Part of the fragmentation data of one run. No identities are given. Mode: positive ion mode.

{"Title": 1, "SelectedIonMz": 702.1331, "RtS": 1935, "ms2": {"59.0490": 48, "73.0284": 25, "81.0311": 54, "87.0440": 30, "87.0807": 25, "89.0599": 47, "99.0806": 42, "101.0599": 40, "101.0961": 20, "103.0757": 57, "115.0754": 41, "117.0915": 92, "129.0909": 26, "133.0863": 21, "143.1069": 19, "147.1021": 28, "161.1174": 22, "175.1334": 28, "186.1243": 32, "219.1589": 20, "233.1755": 31, "237.1577": 17, "389.2524": 31, "431.2793": 17, "433.2778": 27, "447.2944": 39, "491.3195": 37, "505.3356": 34, "549.3620": 26, "563.3788": 29, "607.4019": 29, "621.4188": 21, "651.4305": 17, "665.4454": 34, "679.4592": 20, "702.1377": 100}}

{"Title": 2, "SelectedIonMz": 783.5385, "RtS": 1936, "ms2": {"59.0489": 31, "73.0286": 22, "81.0311": 39, "87.0442": 32, "87.0804": 26, "89.0597": 33, "97.0652": 24, "99.0804": 55, "101.0597": 49, "101.0965": 19, "103.0756": 64, "115.0754": 70, "117.0911": 100, "133.0858": 21, "147.1017": 32, "157.1226": 19, "161.1174": 43, "173.1173": 21, "175.1331": 36, "205.1434": 30, "219.1594": 29, "233.1748": 26, "375.2360": 24, "433.2783": 29, "447.2927": 19, "491.3202": 29, "505.3355": 21, "549.3622": 36, "563.3772": 22, "593.3868": 25, "607.4026": 29, "651.4302": 24, "665.4458": 31, "709.4715": 23, "723.4872": 20, "781.5368": 23}}

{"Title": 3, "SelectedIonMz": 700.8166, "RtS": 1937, "ms2": {"59.0492": 46, "73.0286": 21, "81.0312": 55, "85.0648": 18, "87.0441": 39, "87.0807": 21, "89.0596": 61, "99.0804": 50, "101.0598": 35, "101.0960": 18, "103.0755": 69, "115.0755": 48, "117.0911": 100, "129.0914": 28, "147.1015": 20, "161.1173": 34, "175.1331": 31, "186.1238": 39, "205.1440": 23, "208.1380": 21, "233.1744": 25, "237.1586": 19, "375.2357": 24, "389.2519": 31, "433.2778": 28, "447.2932": 40, "491.3187": 30, "505.3350": 30, "549.3608": 37, "563.3775": 35, "607.4034": 30, "621.4194": 23, "665.4454": 27, "679.4604": 22, "698.4882": 20, "698.9903": 26}}

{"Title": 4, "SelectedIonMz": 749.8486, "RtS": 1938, "ms2": {"59.0490": 39, "73.0285": 25, "81.0310": 56, "85.0645": 21, "87.0441": 34, "87.0807": 28, "89.0598": 58, "99.0807": 48, "101.0599": 52, "103.0755": 81, "115.0755": 51, "117.0913": 100, "129.0912": 32, "133.0858": 25, "143.1072": 23, "147.1020": 28, "161.1178": 37, "175.1332": 35, "179.1163": 21, "186.1241": 24, "205.1441": 21, "219.1597": 23, "233.1753": 29, "389.2512": 21, "433.2773": 26, "447.2935": 24, "491.3195": 27, "505.3341": 25, "549.3622": 28, "563.3774": 32, "593.3886": 21, "607.4039": 34, "651.4300": 21, "665.4455": 35, "709.4703": 20, "723.4883": 27}}

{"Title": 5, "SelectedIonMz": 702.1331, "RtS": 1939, "ms2": {"59.0492": 49, "73.0283": 37, "81.0312": 53, "85.0650": 23, "87.0439": 37, "87.0802": 17, "89.0600": 51, "94.0704": 19, "99.0804": 38, "101.0597": 34, "103.0755": 50, "115.0756": 45, "117.0910": 84, "129.0910": 22, "147.1017": 17, "161.1176": 20, "175.1331": 24, "233.1750": 17, "375.2368": 15, "389.2515": 34, "424.2722": 15, "431.2803": 15, "433.2776": 25, "447.2930": 36, "453.2925": 16, "491.3197": 28, "505.3361": 32, "549.3616": 27, "563.3763": 24, "593.3871": 16, "607.4041": 28, "621.4187": 22, "651.4291": 17, "665.4459": 28, "679.4597": 20, "702.1378": 100}}

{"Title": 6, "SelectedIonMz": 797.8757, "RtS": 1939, "ms2": {"59.0490": 47, "73.0284": 27, "81.0313": 43, "87.0441": 31, "87.0806": 29, "89.0599": 55, "97.0650": 22, "99.0806": 58, "101.0597": 52, "101.0962": 27, "103.0757": 77, "115.0753": 63, "117.0911": 100, "129.0914": 25, "133.0863": 21, "143.1062": 21, "147.1015": 27, "161.1172": 45, "173.1172": 24, "175.1330": 35, "205.1433": 22, "208.1374": 21, "219.1597": 25, "233.1747": 25, "433.2785": 26, "491.3205": 34, "505.3333": 21, "535.3447": 23, "549.3616": 37, "593.3870": 30, "607.4026": 38, "651.4291": 31, "665.4440": 26, "709.4726": 34, "723.4856": 24, "767.5137": 22}}

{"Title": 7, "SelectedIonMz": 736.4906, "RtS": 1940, "ms2": {"59.0493": 38, "73.0285": 15, "81.0312": 33, "87.0443": 22, "87.0805": 20, "89.0599": 35, "99.0804": 39, "101.0601": 30, "101.0964": 18, "103.0755": 57, "115.0755": 46, "117.0912": 100, "133.0865": 15, "147.1017": 28, "161.1176": 30, "175.1331": 29, "186.1240": 16, "205.1429": 16, "219.1596": 22, "233.1750": 26, "375.2352": 19, "389.2509": 26, "433.2780": 25, "447.2927": 29, "491.3199": 25, "505.3351": 27, "535.3456": 14, "549.3616": 25, "563.3771": 21, "607.4041": 28, "621.4192": 16, "651.4292": 18, "665.4467": 22, "709.4718": 17, "723.4869": 18, "736.4958": 20}}

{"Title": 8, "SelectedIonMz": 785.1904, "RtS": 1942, "ms2": {"59.0491": 38, "73.0287": 18, "81.0310": 31, "87.0440": 22, "87.0803": 25, "89.0598": 37, "99.0805": 40, "101.0598": 42, "101.0964": 24, "103.0758": 59, "115.0754": 64, "117.0912": 100, "143.1073": 18, "147.1019": 29, "161.1177": 34, "173.1174": 18, "175.1336": 35, "205.1431": 22, "219.1595": 25, "233.1755": 27, "375.2352": 16, "433.2780": 31, "447.2942": 25, "491.3200": 33, "505.3357": 22, "535.3462": 17, "549.3619": 29, "563.3759": 20, "593.3878": 23, "607.4042": 33, "651.4293": 27, "665.4437": 27, "709.4711": 23, "723.4871": 19, "767.5123": 18, "785.1932": 19}}

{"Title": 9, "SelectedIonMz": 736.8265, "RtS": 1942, "ms2": {"59.0492": 55, "73.0282": 43, "81.0311": 53, "85.0649": 19, "87.0441": 44, "87.0807": 28, "89.0599": 66, "97.0649": 21, "99.0807": 62, "101.0598": 44, "103.0756": 77, "115.0757": 70, "117.0911": 100, "133.0863": 29, "147.1020": 27, "161.1176": 25, "175.1331": 21, "205.1432": 21, "375.2368": 27, "389.2512": 26, "433.2782": 38, "447.2938": 37, "477.3049": 20, "491.3187": 35, "505.3354": 34, "535.3463": 18, "549.3603": 48, "563.3779": 29, "593.3884": 27, "607.4032": 34, "621.4180": 26, "651.4293": 25, "665.4440": 31, "679.4615": 19, "709.4706": 27, "723.4883": 30}}

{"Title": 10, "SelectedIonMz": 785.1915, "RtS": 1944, "ms2": {"59.0490": 32, "73.0284": 20, "81.0312": 35, "87.0443": 25, "87.0804": 21, "89.0597": 39, "97.0649": 20, "99.0804": 55, "101.0597": 49, "101.0961": 20, "103.0757": 85, "115.0756": 61, "117.0912": 100, "147.1022": 28, "161.1173": 42, "173.1180": 25, "175.1333": 45, "205.1442": 22, "219.1595": 27, "233.1747": 29, "375.2357": 21, "433.2781": 20, "447.2928": 21, "491.3196": 30, "505.3346": 19, "535.3462": 20, "549.3615": 33, "563.3752": 21, "593.3884": 23, "607.4037": 31, "651.4303": 22, "665.4448": 26, "709.4713": 24, "723.4872": 20, "767.5129": 20, "785.1930": 20}}

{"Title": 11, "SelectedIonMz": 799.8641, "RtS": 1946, "ms2": {"59.0491": 38, "73.0282": 27, "81.0312": 47, "87.0441": 33, "87.0807": 27, "89.0597": 65, "99.0806": 57, "101.0597": 49, "101.0961": 26, "103.0753": 77, "115.0754": 68, "117.0912": 86, "129.0909": 25, "133.0862": 23, "147.1015": 34, "161.1175": 37, "173.1173": 26, "175.1331": 27, "205.1441": 22, "219.1591": 29, "233.1753": 22, "433.2776": 21, "447.2932": 25, "491.3195": 37, "505.3343": 22, "535.3464": 22, "549.3626": 34, "593.3882": 30, "607.4020": 32, "637.4135": 21, "651.4279": 34, "665.4435": 33, "709.4707": 29, "723.4880": 23, "767.5134": 23, "799.8678": 100}}

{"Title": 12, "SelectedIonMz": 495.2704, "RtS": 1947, "ms2": {"101.0720": 6, "214.8895": 9, "216.8867": 6, "251.1243": 4, "392.3303": 4, "493.3505": 100, "495.2723": 6}}

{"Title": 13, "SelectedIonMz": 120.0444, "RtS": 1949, "ms2": {"60.0448": 7, "62.9293": 12, "65.0385": 73, "66.0417": 4, "72.0810": 25, "79.0545": 7, "81.0697": 5, "92.0497": 100, "93.0520": 4, "94.0651": 7, "105.0463": 4, "106.0645": 5, "107.0735": 6, "120.0436": 7}}

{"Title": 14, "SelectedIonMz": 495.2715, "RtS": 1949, "ms2": {"69.0705": 3, "71.0849": 4, "85.0999": 3, "89.0596": 3, "93.0700": 3, "101.0707": 4, "109.1000": 3, "111.0439": 5, "111.1177": 4, "214.8899": 18, "237.1085": 3, "263.1259": 7, "273.1461": 3, "299.2553": 4, "343.2256": 7, "392.3306": 3, "493.3512": 100, "495.2710": 24}}

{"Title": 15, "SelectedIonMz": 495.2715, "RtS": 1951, "ms2": {"71.0870": 3, "85.1011": 8, "101.0716": 6, "195.0993": 3, "214.8907": 14, "233.1552": 5, "243.1356": 4, "263.1249": 4, "315.2320": 3, "343.2259": 4, "368.2905": 4, "392.3284": 3, "493.2295": 4, "493.3510": 100, "495.2725": 20}}

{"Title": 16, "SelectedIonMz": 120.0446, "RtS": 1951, "ms2": {"60.0434": 8, "62.9290": 14, "64.9275": 7, "65.0386": 98, "66.0341": 4, "66.0418": 6, "67.0539": 3, "72.0808": 36, "77.0386": 3, "79.0538": 12, "80.0495": 4, "82.0662": 5, "92.0495": 100, "93.0536": 6, "94.0644": 8, "105.0444": 4, "106.0636": 3, "107.0736": 8, "110.0605": 5, "120.0456": 17}}

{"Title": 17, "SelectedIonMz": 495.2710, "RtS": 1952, "ms2": {"71.0854": 6, "85.1017": 4, "101.0728": 5, "169.0774": 3, "188.1457": 3, "195.0997": 4, "214.8889": 14, "231.1031": 6, "233.1515": 4, "243.1381": 5, "255.1361": 3, "299.2370": 4, "368.2956": 5, "439.2092": 5, "440.2130": 4, "493.3506": 100, "493.4224": 4, "493.4438": 3, "495.2742": 24}}

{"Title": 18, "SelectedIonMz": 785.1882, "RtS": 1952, "ms2": {"59.0492": 39, "73.0285": 24, "81.0308": 42, "87.0439": 32, "87.0808": 29, "89.0596": 43, "99.0805": 50, "101.0597": 50, "101.0961": 22, "103.0753": 91, "115.0755": 67, "117.0911": 100, "147.1020": 31, "161.1177": 43, "173.1175": 22, "175.1334": 37, "179.1164": 22, "205.1440": 24, "219.1598": 28, "233.1756": 31, "375.2354": 22, "389.2512": 23, "433.2784": 34, "447.2920": 25, "491.3195": 40, "505.3341": 21, "535.3454": 28, "549.3617": 35, "593.3882": 28, "607.4023": 42, "651.4289": 28, "665.4457": 37, "709.4716": 31, "723.4864": 20, "767.5153": 23, "785.1907": 31}}

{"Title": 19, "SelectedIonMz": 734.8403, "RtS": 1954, "ms2": {"59.0490": 36, "73.0283": 17, "81.0311": 43, "85.0646": 16, "87.0442": 22, "87.0802": 19, "89.0597": 32, "99.0808": 40, "101.0596": 41, "101.0963": 20, "103.0755": 60, "115.0757": 55, "117.0910": 100, "129.0913": 18, "147.1021": 23, "161.1175": 27, "175.1334": 35, "179.1162": 18, "186.1241": 21, "205.1431": 18, "219.1594": 24, "233.1749": 27, "331.2087": 16, "389.2512": 22, "433.2778": 26, "447.2930": 29, "491.3200": 28, "505.3354": 32, "549.3616": 36, "563.3774": 23, "593.3868": 19, "607.4046": 29, "621.4185": 23, "665.4446": 33, "709.4722": 21, "723.4869": 23}}

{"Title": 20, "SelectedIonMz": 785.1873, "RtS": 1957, "ms2": {"59.0490": 35, "73.0282": 22, "81.0311": 48, "87.0440": 33, "87.0802": 21, "89.0600": 41, "99.0803": 63, "101.0599": 48, "101.0961": 25, "103.0755": 88, "115.0755": 76, "117.0911": 100, "147.1019": 38, "161.1177": 42, "175.1331": 42, "179.1163": 24, "186.1244": 22, "205.1438": 22, "219.1598": 26, "233.1745": 24, "389.2504": 20, "433.2781": 31, "447.2933": 26, "491.3205": 39, "505.3339": 21, "535.3459": 25, "549.3618": 38, "563.3781": 23, "593.3887": 30, "607.4023": 30, "651.4298": 35, "665.4448": 35, "709.4708": 28, "723.4850": 23, "767.5121": 26, "785.1934": 37}}

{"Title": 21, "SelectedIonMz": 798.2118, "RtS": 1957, "ms2": {"59.0491": 29, "73.0284": 25, "81.0313": 48, "87.0440": 32, "87.0807": 28, "89.0599": 54, "99.0806": 59, "101.0597": 48, "101.0964": 23, "103.0754": 89, "115.0756": 64, "117.0913": 100, "129.0909": 25, "143.1068": 27, "147.1016": 28, "161.1173": 44, "173.1176": 26, "175.1339": 31, "179.1163": 27, "186.1241": 22, "219.1591": 29, "233.1755": 25, "375.2349": 23, "433.2766": 25, "477.3041": 23, "491.3191": 35, "505.3337": 22, "535.3461": 25, "549.3618": 43, "593.3864": 30, "607.4035": 36, "651.4305": 30, "665.4451": 31, "709.4703": 27, "723.4882": 26, "767.5143": 30}}

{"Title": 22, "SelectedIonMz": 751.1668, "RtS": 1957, "ms2": {"59.0493": 16, "73.0284": 13, "81.0311": 22, "85.0647": 9, "87.0440": 15, "87.0806": 12, "89.0599": 24, "99.0808": 22, "101.0600": 21, "103.0754": 28, "115.0758": 20, "117.0912": 40, "129.0911": 12, "147.1017": 10, "161.1174": 15, "175.1327": 13, "179.1170": 9, "186.1241": 9, "208.1372": 10, "219.1591": 10, "233.1752": 9, "375.2349": 9, "433.2782": 10, "447.2935": 10, "453.2941": 9, "491.3200": 10, "505.3333": 13, "549.3621": 12, "563.3765": 9, "593.3863": 10, "607.4028": 11, "651.4297": 10, "665.4453": 12, "709.4734": 9, "723.4881": 10, "751.1700": 100}}

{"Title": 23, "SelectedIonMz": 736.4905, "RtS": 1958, "ms2": {"59.0492": 33, "73.0284": 19, "81.0310": 43, "85.0649": 18, "87.0445": 27, "87.0806": 22, "89.0598": 41, "99.0805": 45, "101.0600": 36, "103.0755": 71, "115.0751": 53, "117.0911": 100, "129.0908": 19, "147.1015": 26, "161.1173": 35, "175.1331": 36, "186.1241": 20, "205.1435": 21, "208.1368": 17, "219.1597": 17, "233.1751": 25, "375.2352": 19, "389.2520": 26, "433.2777": 24, "447.2930": 28, "491.3191": 28, "505.3353": 29, "549.3610": 32, "563.3783": 28, "607.4031": 39, "621.4183": 19, "651.4290": 18, "665.4445": 30, "709.4718": 19, "723.4867": 24, "736.4946": 34}}

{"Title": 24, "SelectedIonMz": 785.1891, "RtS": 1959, "ms2": {"59.0492": 42, "81.0312": 43, "87.0440": 34, "89.0597": 45, "99.0805": 49, "101.0600": 46, "101.0962": 21, "103.0757": 86, "115.0755": 73, "117.0912": 100, "143.1069": 24, "147.1023": 35, "161.1176": 39, "173.1182": 20, "175.1331": 41, "179.1166": 21, "205.1445": 24, "219.1598": 25, "233.1753": 26, "389.2525": 24, "433.2780": 33, "447.2944": 28, "477.3054": 23, "491.3196": 38, "505.3351": 27, "535.3474": 24, "549.3616": 43, "593.3889": 32, "607.4032": 38, "651.4290": 33, "665.4444": 30, "695.4565": 20, "709.4722": 27, "723.4849": 21, "767.5123": 20, "785.1944": 44}}

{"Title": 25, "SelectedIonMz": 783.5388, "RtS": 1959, "ms2": {"59.0490": 40, "81.0313": 46, "87.0440": 26, "87.0808": 26, "89.0598": 39, "97.0649": 23, "99.0807": 46, "101.0598": 53, "101.0964": 23, "103.0756": 81, "115.0757": 61, "117.0911": 100, "147.1019": 29, "161.1172": 31, "173.1170": 27, "175.1333": 39, "179.1164": 24, "186.1247": 26, "208.1369": 24, "219.1595": 27, "233.1750": 25, "389.2511": 24, "433.2783": 35, "447.2925": 28, "491.3195": 38, "505.3357": 26, "535.3458": 23, "549.3618": 39, "593.3876": 33, "607.4040": 42, "651.4294": 39, "665.4445": 38, "709.4716": 24, "723.4862": 23, "767.5140": 26, "781.5306": 28}}

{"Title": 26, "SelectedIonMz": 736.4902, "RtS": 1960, "ms2": {"59.0490": 39, "73.0287": 20, "81.0313": 49, "87.0443": 28, "87.0805": 22, "89.0595": 44, "99.0806": 46, "101.0597": 33, "101.0964": 19, "103.0756": 68, "115.0755": 42, "117.0911": 100, "129.0910": 22, "147.1020": 23, "161.1172": 34, "175.1333": 31, "186.1246": 20, "205.1437": 22, "219.1595": 21, "233.1745": 24, "389.2516": 28, "433.2783": 28, "447.2935": 22, "491.3211": 26, "505.3356": 30, "549.3615": 27, "563.3771": 26, "593.3889": 15, "607.4046": 30, "621.4182": 18, "651.4310": 18, "665.4457": 25, "679.4606": 15, "709.4708": 15, "723.4885": 23, "736.4936": 39}}

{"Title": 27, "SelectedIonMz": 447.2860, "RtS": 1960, "ms2": {"57.0330": 2, "67.0549": 1, "69.0697": 2, "71.0858": 2, "82.0746": 1, "83.0854": 5, "86.0612": 2, "89.0599": 1, "90.9742": 1, "99.9923": 1, "101.0698": 3, "109.0681": 1, "123.0813": 1, "197.0781": 2, "203.1780": 1, "208.0953": 2, "215.1764": 2, "237.1508": 1, "243.0101": 2, "247.0732": 1, "257.0778": 2, "264.2026": 2, "280.8689": 2, "297.1865": 1, "304.9424": 1, "313.1285": 1, "339.9955": 1, "348.2635": 1, "373.2827": 1, "395.2242": 2, "401.3306": 1, "408.3504": 1, "430.3696": 1, "444.3384": 5, "445.3439": 1, "447.2882": 100}}

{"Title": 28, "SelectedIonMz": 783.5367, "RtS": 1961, "ms2": {"59.0493": 40, "81.0314": 39, "87.0441": 28, "87.0804": 21, "89.0598": 37, "97.0650": 20, "99.0804": 51, "101.0599": 51, "101.0965": 24, "103.0754": 79, "115.0756": 65, "117.0912": 100, "147.1016": 23, "161.1175": 45, "173.1174": 19, "175.1330": 46, "179.1165": 25, "186.1246": 21, "205.1438": 24, "219.1592": 38, "233.1754": 27, "389.2512": 24, "433.2779": 26, "447.2931": 26, "491.3194": 30, "505.3351": 25, "549.3606": 37, "563.3766": 21, "593.3878": 26, "607.4034": 39, "651.4305": 32, "665.4452": 31, "709.4719": 29, "723.4867": 26, "767.5119": 25, "781.5291": 20}}

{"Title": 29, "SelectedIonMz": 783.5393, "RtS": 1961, "ms2": {"59.0490": 39, "73.0282": 27, "81.0311": 45, "87.0441": 24, "87.0806": 20, "89.0598": 36, "99.0806": 62, "101.0599": 54, "101.0963": 25, "103.0755": 77, "115.0753": 70, "117.0911": 100, "143.1069": 19, "147.1024": 25, "161.1174": 43, "173.1173": 21, "175.1341": 31, "205.1440": 21, "219.1593": 28, "233.1751": 24, "389.2519": 19, "433.2775": 28, "447.2943": 22, "477.3039": 19, "491.3194": 36, "505.3362": 28, "535.3451": 23, "549.3616": 33, "563.3770": 22, "593.3871": 27, "607.4036": 39, "651.4285": 27, "665.4459": 25, "709.4706": 31, "723.4889": 24, "767.5133": 24}}

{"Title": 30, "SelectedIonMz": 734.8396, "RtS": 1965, "ms2": {"59.0490": 40, "73.0286": 17, "81.0312": 37, "87.0441": 22, "87.0806": 17, "89.0597": 37, "99.0807": 45, "101.0600": 29, "101.0962": 20, "103.0756": 55, "115.0751": 40, "117.0912": 100, "129.0911": 17, "147.1018": 22, "161.1175": 28, "175.1329": 33, "186.1242": 20, "205.1434": 17, "219.1591": 15, "233.1757": 25, "375.2359": 15, "389.2518": 28, "433.2779": 25, "447.2923": 37, "491.3190": 30, "505.3350": 34, "549.3624": 27, "563.3779": 26, "593.3873": 19, "607.4031": 34, "621.4167": 16, "651.4284": 18, "665.4439": 33, "679.4606": 16, "709.4701": 20, "723.4878": 30}}

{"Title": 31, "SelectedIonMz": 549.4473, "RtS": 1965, "ms2": {"59.0488": 6, "69.0696": 8, "71.0853": 13, "73.0639": 10, "81.0697": 10, "87.0464": 7, "95.0854": 8, "97.0754": 7, "101.0710": 13, "117.0909": 9, "207.0980": 8, "214.8893": 100, "215.8890": 10, "216.8859": 18, "229.1423": 8, "241.1602": 7, "296.2390": 10, "299.2562": 19, "307.2207": 7, "309.2779": 6, "313.2739": 7, "329.1939": 7, "355.0725": 7, "419.2764": 10, "422.3793": 14, "433.2821": 10, "453.3566": 8, "491.3725": 8, "512.3293": 7, "513.4300": 7, "546.4064": 7, "547.3478": 11, "547.3994": 9, "547.5034": 7, "549.4481": 51}}

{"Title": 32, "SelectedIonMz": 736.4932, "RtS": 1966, "ms2": {"59.0493": 33, "73.0281": 20, "81.0311": 41, "87.0443": 35, "87.0805": 22, "89.0598": 50, "99.0806": 47, "101.0600": 36, "101.0962": 21, "103.0754": 65, "115.0756": 54, "117.0911": 100, "147.1016": 22, "161.1169": 28, "175.1331": 37, "179.1170": 18, "186.1242": 17, "219.1593": 19, "233.1752": 34, "375.2356": 17, "389.2512": 28, "433.2773": 30, "447.2939": 27, "491.3201": 36, "505.3355": 32, "549.3610": 33, "563.3762": 32, "593.3868": 17, "607.4020": 34, "621.4176": 23, "651.4294": 20, "665.4454": 34, "679.4598": 19, "709.4708": 22, "723.4858": 30, "736.4945": 34}}

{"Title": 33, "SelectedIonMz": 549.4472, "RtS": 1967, "ms2": {"59.0486": 6, "87.0447": 9, "95.0850": 8, "101.0580": 7, "109.1000": 18, "123.1165": 6, "142.9387": 13, "205.1417": 6, "211.0614": 7, "214.8898": 100, "215.8931": 12, "216.8854": 22, "220.1642": 6, "239.2404": 8, "265.1178": 8, "285.2421": 12, "299.2556": 13, "300.2663": 9, "307.2254": 11, "335.1828": 9, "336.2320": 8, "363.2118": 6, "364.2794": 6, "374.3135": 6, "387.2697": 6, "406.2669": 8, "419.2845": 7, "422.3766": 6, "453.3526": 8, "479.3727": 6, "489.3699": 8, "511.3247": 8, "513.4230": 6, "546.3984": 13, "546.4950": 9, "549.4478": 45}}

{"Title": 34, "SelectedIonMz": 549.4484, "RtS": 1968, "ms2": {"69.0702": 9, "71.0849": 7, "81.0693": 7, "83.0860": 7, "87.0443": 9, "89.0601": 11, "101.0716": 16, "103.0748": 8, "109.1012": 11, "117.0914": 18, "195.0987": 9, "211.0567": 13, "214.8895": 100, "215.8888": 13, "216.8875": 27, "219.1568": 8, "223.0616": 7, "281.0732": 7, "285.2453": 14, "286.2497": 7, "299.2580": 23, "309.2783": 9, "339.2959": 10, "355.0684": 7, "383.0717": 8, "453.3578": 13, "454.3634": 7, "497.5032": 8, "511.4012": 8, "513.4277": 7, "546.4003": 8, "546.4842": 8, "547.3079": 8, "547.3998": 8, "547.4897": 15, "549.4496": 74}}

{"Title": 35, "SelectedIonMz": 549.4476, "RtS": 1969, "ms2": {"81.0691": 7, "85.1012": 7, "89.0597": 10, "94.0702": 6, "95.0858": 15, "97.0989": 10, "101.0706": 10, "117.0900": 13, "133.0849": 8, "142.9397": 8, "214.8896": 100, "215.8889": 10, "216.8850": 17, "271.2277": 6, "285.2450": 5, "296.2366": 7, "299.2584": 21, "308.2382": 5, "325.2733": 6, "335.1890": 8, "357.2248": 6, "383.0741": 9, "406.2686": 11, "453.3627": 12, "461.2661": 6, "469.3504": 5, "479.3734": 8, "513.4249": 10, "521.3290": 6, "521.3514": 6, "547.3439": 12, "547.3966": 20, "547.4863": 9, "547.5093": 6, "547.5951": 6, "549.4481": 72}}

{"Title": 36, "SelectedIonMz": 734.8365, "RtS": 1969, "ms2": {"59.0491": 38, "73.0282": 20, "81.0312": 48, "87.0442": 25, "87.0807": 19, "89.0598": 36, "99.0807": 53, "101.0596": 36, "101.0962": 24, "103.0753": 67, "115.0753": 55, "117.0912": 100, "129.0914": 18, "147.1017": 19, "161.1172": 29, "173.1174": 20, "175.1332": 47, "186.1239": 24, "219.1605": 20, "233.1753": 32, "375.2360": 19, "389.2517": 28, "433.2784": 30, "447.2932": 33, "491.3201": 30, "505.3351": 32, "549.3613": 33, "563.3775": 30, "593.3859": 18, "607.4032": 30, "621.4191": 26, "651.4297": 19, "665.4451": 33, "679.4620": 18, "709.4685": 16, "723.4861": 26}}

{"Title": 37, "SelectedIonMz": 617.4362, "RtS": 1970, "ms2": {"59.0490": 6, "81.0312": 8, "87.0440": 6, "89.0595": 5, "90.9766": 18, "99.0811": 4, "103.0749": 7, "115.0756": 5, "117.0916": 4, "161.1183": 4, "205.1448": 4, "233.1754": 3, "299.2588": 4, "309.2799": 4, "549.4493": 100, "550.4530": 37, "551.4569": 6}}

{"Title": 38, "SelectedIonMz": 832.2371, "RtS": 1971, "ms2": {"59.0491": 42, "81.0310": 36, "87.0441": 29, "87.0806": 31, "89.0598": 38, "97.0649": 30, "99.0805": 52, "101.0597": 58, "101.0964": 24, "103.0755": 85, "115.0753": 70, "117.0912": 100, "147.1014": 35, "161.1177": 59, "173.1172": 28, "175.1338": 28, "179.1165": 23, "186.1241": 23, "205.1436": 31, "208.1380": 24, "219.1592": 32, "233.1750": 32, "277.2008": 23, "375.2354": 23, "433.2769": 30, "477.3046": 28, "491.3200": 38, "535.3442": 29, "549.3628": 36, "593.3866": 40, "607.4012": 33, "637.4125": 23, "651.4286": 31, "665.4443": 23, "709.4710": 34, "767.5081": 27}}

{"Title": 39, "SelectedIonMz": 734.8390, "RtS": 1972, "ms2": {"59.0489": 39, "73.0284": 21, "81.0312": 47, "87.0441": 23, "87.0802": 21, "89.0596": 37, "99.0805": 50, "101.0596": 39, "101.0964": 19, "103.0754": 61, "115.0756": 60, "117.0911": 100, "129.0914": 19, "147.1018": 27, "161.1179": 34, "175.1325": 34, "186.1250": 30, "208.1375": 21, "219.1596": 24, "233.1749": 27, "389.2515": 29, "433.2784": 35, "447.2934": 45, "491.3186": 40, "505.3338": 36, "535.3461": 20, "549.3624": 40, "563.3762": 36, "593.3870": 24, "607.4037": 42, "621.4182": 24, "651.4296": 26, "665.4450": 34, "679.4597": 20, "709.4714": 27, "723.4885": 28}}

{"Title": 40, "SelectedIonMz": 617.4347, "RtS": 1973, "ms2": {"59.0497": 3, "89.0595": 4, "90.9765": 17, "99.0809": 5, "101.0604": 3, "101.0717": 4, "103.0751": 5, "115.0750": 4, "117.0903": 6, "309.2792": 4, "549.4490": 100, "550.4522": 37, "551.4549": 7}}

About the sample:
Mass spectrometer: maXis
Study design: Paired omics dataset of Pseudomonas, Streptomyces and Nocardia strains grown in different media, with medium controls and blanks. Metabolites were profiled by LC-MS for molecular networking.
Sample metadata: run type: blank
Data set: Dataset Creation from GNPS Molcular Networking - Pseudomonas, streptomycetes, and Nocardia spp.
